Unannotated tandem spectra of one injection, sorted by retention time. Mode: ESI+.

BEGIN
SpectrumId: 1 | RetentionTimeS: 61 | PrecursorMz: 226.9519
- 143.9593	100
- 184.9857	37
- 145.9544	33
- 140.9948	28
- 114.9542	23
- 186.9797	20
- 161.9659	16
- 158.9628	14
- 213.8865	13
- 147.9472	12
- 115.9635	11
- 126.9640	10
- 142.9917	9
- 98.9628	9
- 99.9651	9
- 187.9865	9
- 116.9488	8
- 144.9687	8
END

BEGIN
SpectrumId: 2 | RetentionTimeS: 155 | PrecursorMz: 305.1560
- 305.1572	100
- 303.0905	12
- 198.0624	9
- 196.0647	8
- 245.0678	8
- 172.9682	8
- 210.0068	8
- 246.1177	7
- 165.1600	7
- 208.0989	7
- 107.0490	7
- 226.0795	7
- 289.0915	7
- 180.9780	7
- 225.1050	7
- 289.0373	7
- 113.0594	6
- 228.9283	6
END

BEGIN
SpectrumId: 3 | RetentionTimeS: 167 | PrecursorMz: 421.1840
- 421.1807	100
- 419.1675	54
- 403.1718	27
- 267.1172	12
- 361.1622	12
- 233.0847	11
- 359.1788	11
- 385.1616	11
- 339.1892	10
- 343.1557	10
- 363.0254	9
- 345.1129	9
- 321.1708	9
- 203.1061	9
- 345.1717	9
- 387.1712	9
- 401.1527	9
- 341.1409	8
END

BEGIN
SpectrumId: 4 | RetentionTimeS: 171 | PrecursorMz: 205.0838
- 205.0820	100
- 162.9722	17
- 105.0706	14
- 147.0699	13
- 119.0859	12
- 110.0325	10
- 154.0875	10
- 137.1066	10
- 90.0042	10
- 178.1207	10
- 194.0548	10
- 95.0987	10
- 149.0597	10
- 170.0474	10
- 180.0686	9
- 175.1170	9
- 161.0954	9
- 163.0513	9
END

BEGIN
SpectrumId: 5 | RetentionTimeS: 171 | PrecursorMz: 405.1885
- 405.1840	100
- 403.1703	58
- 387.1738	39
- 161.0574	17
- 181.0555	17
- 261.1107	15
- 193.0829	14
- 137.0590	13
- 402.2149	13
- 385.1542	13
- 312.1974	12
- 329.1225	12
- 244.1885	12
- 387.1219	12
- 235.0951	12
- 289.1080	12
- 191.1051	11
- 190.0940	11
END

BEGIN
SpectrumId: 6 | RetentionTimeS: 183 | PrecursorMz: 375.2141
- 375.2100	100
- 373.1959	47
- 292.1661	19
- 373.1574	17
- 293.0460	15
- 361.1655	14
- 105.0704	14
- 272.1169	13
- 151.1103	12
- 355.1954	10
- 293.2023	9
- 294.1756	9
- 243.1353	9
- 163.1100	9
- 142.9755	9
- 167.1505	8
- 261.1589	8
- 153.1182	8
END

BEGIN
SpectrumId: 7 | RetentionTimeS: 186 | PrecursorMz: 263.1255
- 263.1239	100
- 261.1282	55
- 113.0616	15
- 188.0558	11
- 201.1242	11
- 203.0993	11
- 159.1136	10
- 183.1410	9
- 191.0460	9
- 247.1692	9
- 152.0465	9
- 200.1405	8
- 97.0633	8
- 209.0993	8
- 245.1278	8
- 120.0897	8
- 169.1043	7
- 228.0258	7
END

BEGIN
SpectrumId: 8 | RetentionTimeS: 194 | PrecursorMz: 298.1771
- 298.1763	100
- 257.2431	18
- 105.0707	15
- 209.1212	15
- 296.1630	14
- 139.0246	11
- 96.9967	10
- 278.2182	10
- 282.2155	10
- 150.8855	10
- 157.0991	10
- 212.0943	10
- 296.2996	10
- 223.1445	10
- 278.1859	10
- 95.0522	10
- 202.1276	10
- 261.2236	9
END

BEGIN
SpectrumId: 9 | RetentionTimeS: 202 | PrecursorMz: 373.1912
- 373.1902	100
- 173.0800	41
- 371.1819	20
- 130.0864	14
- 155.0710	6
- 227.1286	5
- 174.0831	5
- 327.1531	5
- 129.0564	5
- 245.1455	4
- 231.0981	4
- 156.0748	4
- 286.1527	4
- 355.1830	4
- 111.0425	3
- 159.1135	3
- 157.1031	3
- 189.0894	2
END

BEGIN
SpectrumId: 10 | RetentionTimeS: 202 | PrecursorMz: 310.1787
- 310.1748	100
- 273.1829	18
- 292.2047	17
- 125.0938	12
- 291.1934	11
- 147.0185	11
- 245.1890	11
- 290.1816	10
- 161.0929	8
- 155.1038	8
- 122.8866	8
- 127.1187	8
- 230.1326	8
- 247.1765	8
- 119.0849	8
- 234.0608	8
- 217.0532	7
- 199.1618	7
END

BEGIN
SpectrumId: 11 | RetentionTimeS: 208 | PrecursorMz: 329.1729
- 329.1723	100
- 179.1027	10
- 313.1834	9
- 157.1056	9
- 203.1050	8
- 105.0670	8
- 185.0436	8
- 327.1146	7
- 235.1456	7
- 185.0896	7
- 191.1054	7
- 211.1187	6
- 327.1517	6
- 219.1078	6
- 285.1459	6
- 275.2023	6
- 188.1401	6
- 231.0986	6
END

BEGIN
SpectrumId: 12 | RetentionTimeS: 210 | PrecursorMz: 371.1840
- 371.1811	100
- 227.1049	21
- 369.1702	15
- 287.1274	12
- 355.1841	9
- 267.1341	9
- 191.0672	9
- 151.0392	7
- 187.0710	7
- 351.2211	7
- 246.1144	6
- 228.1074	6
- 327.1540	6
- 137.0625	5
- 285.1373	5
- 231.0968	5
- 217.1970	5
- 316.2726	5
END

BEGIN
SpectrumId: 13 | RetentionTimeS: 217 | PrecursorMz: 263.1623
- 263.1621	100
- 261.1299	16
- 261.1862	2
- 245.1493	1
- 121.0665	1
- 151.0687	1
- 83.9231	1
- 128.0642	1
- 145.0990	1
- 91.0552	1
- 103.0287	1
- 94.8776	1
- 161.1332	1
- 175.1197	1
- 207.1381	1
- 254.1279	1
- 169.1005	1
- 162.0984	1
END

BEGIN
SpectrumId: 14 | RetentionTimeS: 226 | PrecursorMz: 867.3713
- 453.1663	100
- 454.1698	26
- 437.1893	11
- 455.1630	8
- 450.2687	6
- 456.2683	5
- 452.2724	4
- 456.1782	4
- 449.2494	4
- 310.1787	3
- 459.1448	3
- 453.2713	3
- 822.2501	3
- 454.2989	3
- 404.2148	3
- 438.1932	3
END

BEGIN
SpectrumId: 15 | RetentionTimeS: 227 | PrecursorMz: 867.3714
- 453.1660	100
- 454.1705	29
- 455.1648	13
- 437.1920	9
- 452.2739	6
- 456.2716	5
- 456.1906	5
- 438.2064	5
- 457.1723	4
- 450.2598	4
- 748.0225	3
- 208.9724	3
- 152.0046	3
- 351.1933	3
END

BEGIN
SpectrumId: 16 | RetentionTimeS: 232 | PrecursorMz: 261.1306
- 261.1292	100
- 259.1154	12
- 207.0176	10
- 259.1455	10
- 251.1352	9
- 259.2819	9
- 179.0897	9
- 185.0324	9
- 134.9571	8
- 219.0985	8
- 148.0530	8
- 203.1471	8
- 147.0811	8
- 121.0992	8
- 231.1768	8
- 241.0728	8
- 122.1000	7
- 173.0896	7
END

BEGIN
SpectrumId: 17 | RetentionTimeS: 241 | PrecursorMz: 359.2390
- 359.2396	100
- 357.2022	19
- 357.1488	7
- 161.1307	6
- 259.1239	6
- 133.0685	5
- 163.1124	5
- 328.2777	4
- 353.7605	4
- 256.1817	4
- 181.1011	4
- 339.1875	4
- 253.1960	4
- 193.1549	4
- 357.2692	4
- 109.0743	4
- 217.0062	4
- 271.0380	4
END

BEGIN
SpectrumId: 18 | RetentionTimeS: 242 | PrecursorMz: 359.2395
- 359.2398	100
- 357.2021	18
- 342.2101	4
- 295.1956	3
- 288.9242	3
- 339.1916	3
- 107.0861	3
- 107.0511	3
- 180.0717	3
- 209.0505	3
- 343.2135	3
- 265.1499	2
- 212.1612	2
- 295.1584	2
- 319.1220	2
- 159.0786	2
- 259.9483	2
- 279.0874	2
END

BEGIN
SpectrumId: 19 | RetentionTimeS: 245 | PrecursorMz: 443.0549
- 140.0522	100
- 443.0512	51
- 141.0529	16
- 424.0253	14
- 441.0483	13
- 183.0580	12
- 124.0188	11
- 155.0304	11
- 149.0502	10
- 161.0904	10
- 157.0367	10
- 135.1146	9
- 274.9776	9
- 321.1437	9
- 385.2234	9
- 241.9454	9
- 125.0315	9
- 289.0508	9
END

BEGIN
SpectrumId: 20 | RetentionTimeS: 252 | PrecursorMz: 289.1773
- 289.1775	100
- 287.1633	9
- 273.2160	7
- 273.1844	5
- 269.1075	5
- 181.1012	4
- 195.1369	4
- 287.3095	4
- 255.1743	4
- 274.1828	4
- 201.1215	4
- 104.0657	3
- 172.1276	3
- 227.0951	3
- 219.1342	3
- 147.1199	3
- 246.0709	3
- 116.0544	3
END

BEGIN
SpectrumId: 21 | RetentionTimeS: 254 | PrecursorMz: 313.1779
- 313.1768	100
- 311.1649	12
- 297.1824	11
- 311.2169	9
- 311.1257	6
- 204.9727	6
- 269.1574	6
- 259.1658	6
- 247.0710	5
- 278.0921	5
- 311.0722	5
- 295.1018	5
- 140.1154	5
- 181.0905	5
- 226.9542	5
- 229.2205	5
- 255.0745	5
- 107.0840	5
END

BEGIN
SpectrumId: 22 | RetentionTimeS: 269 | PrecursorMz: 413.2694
- 413.2711	100
- 369.1335	18
- 315.1564	14
- 329.1373	13
- 240.1873	13
- 91.0591	12
- 187.0878	12
- 301.1476	12
- 337.1075	12
- 392.3146	11
- 314.1597	11
- 411.2158	11
- 106.0731	11
- 241.0795	11
- 300.1250	11
- 294.0191	11
- 307.1546	11
- 122.0951	10
END

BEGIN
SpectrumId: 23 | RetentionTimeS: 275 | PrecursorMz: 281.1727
- 281.1727	100
- 191.1396	59
- 137.0202	53
- 247.1689	31
- 279.1949	31
- 279.1541	14
- 164.9682	13
- 183.8704	12
- 109.0640	11
- 238.0636	11
- 219.1018	11
- 133.0956	11
- 242.1064	10
- 149.0186	10
- 181.0316	10
- 208.1362	10
- 248.1690	10
- 261.1884	10
END

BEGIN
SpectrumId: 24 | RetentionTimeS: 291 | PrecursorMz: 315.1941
- 315.1930	100
- 313.1787	14
- 229.0744	9
- 299.1927	7
- 307.1557	7
- 313.2239	6
- 235.0913	6
- 235.1308	5
- 247.1274	5
- 306.8268	5
- 295.1942	5
- 153.0889	5
- 155.0875	5
- 257.1768	4
- 161.8948	4
- 199.1647	4
- 173.1240	4
- 274.8029	4
END

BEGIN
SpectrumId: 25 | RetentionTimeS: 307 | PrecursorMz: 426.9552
- 426.9548	100
- 255.9560	37
- 424.9570	36
- 257.9506	27
- 183.9956	23
- 221.9857	19
- 226.9554	19
- 274.9722	18
- 223.9869	18
- 219.9737	16
- 272.9742	15
- 157.0820	12
- 350.9033	12
- 195.1436	12
- 186.0174	11
- 264.1916	11
- 393.0721	11
- 132.9755	11
END

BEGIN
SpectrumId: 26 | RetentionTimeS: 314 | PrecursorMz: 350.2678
- 276.1938	100
- 350.2637	53
- 332.2536	30
- 307.1082	10
- 348.2238	10
- 318.1727	10
- 277.1972	9
- 164.0213	9
- 204.1445	9
- 131.0874	8
- 156.8847	8
- 276.2322	8
- 189.1625	8
- 305.1870	8
- 247.1868	8
- 160.1345	7
- 173.1187	7
- 218.1249	7
END

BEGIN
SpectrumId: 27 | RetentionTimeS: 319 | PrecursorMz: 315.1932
- 315.1920	100
- 299.1990	33
- 313.2048	32
- 175.1473	29
- 131.0802	21
- 201.1381	21
- 181.1277	21
- 95.0424	20
- 277.2227	19
- 171.0793	19
- 44.9395	18
- 237.1796	18
- 121.0992	18
- 183.1292	18
- 255.0613	18
- 141.0679	17
- 223.1441	17
- 161.0750	17
END

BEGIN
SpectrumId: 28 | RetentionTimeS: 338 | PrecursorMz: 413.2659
- 413.2630	100
- 411.0606	46
- 153.0439	35
- 254.9920	24
- 219.0107	21
- 140.0533	20
- 181.0430	20
- 191.0207	20
- 183.0402	18
- 371.1672	15
- 115.0516	15
- 394.2691	14
- 155.0412	13
- 260.1982	13
- 125.0181	12
- 327.9233	12
- 119.0859	12
- 141.0592	12
END

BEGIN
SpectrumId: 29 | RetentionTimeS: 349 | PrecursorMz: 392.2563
- 392.2549	100
- 149.0225	33
- 167.0397	27
- 390.2405	22
- 150.0298	17
- 389.2499	14
- 314.3645	13
- 284.0817	13
- 211.0292	12
- 168.0372	11
- 350.1498	11
- 144.0750	11
- 147.0839	11
- 333.1868	11
- 291.1868	10
- 231.1260	10
- 122.0937	10
- 299.0745	10
END

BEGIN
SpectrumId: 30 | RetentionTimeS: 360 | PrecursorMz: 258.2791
- 258.2783	100
- 256.2975	46
- 189.1568	11
- 183.0131	8
- 215.1018	7
- 207.1839	7
- 239.2133	7
- 240.2734	7
- 198.9286	6
- 198.9483	6
- 113.0975	6
- 166.1743	6
- 189.0829	6
- 96.0209	6
- 134.1008	6
- 239.2348	6
- 256.2596	5
- 137.0624	5
END

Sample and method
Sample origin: Cyanobacteria
Instrument: maXis
Preparation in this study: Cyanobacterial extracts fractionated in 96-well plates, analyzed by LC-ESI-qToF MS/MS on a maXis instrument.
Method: LC-ESI-qToF MS/MS, maXis
Study: Cyanobacteria
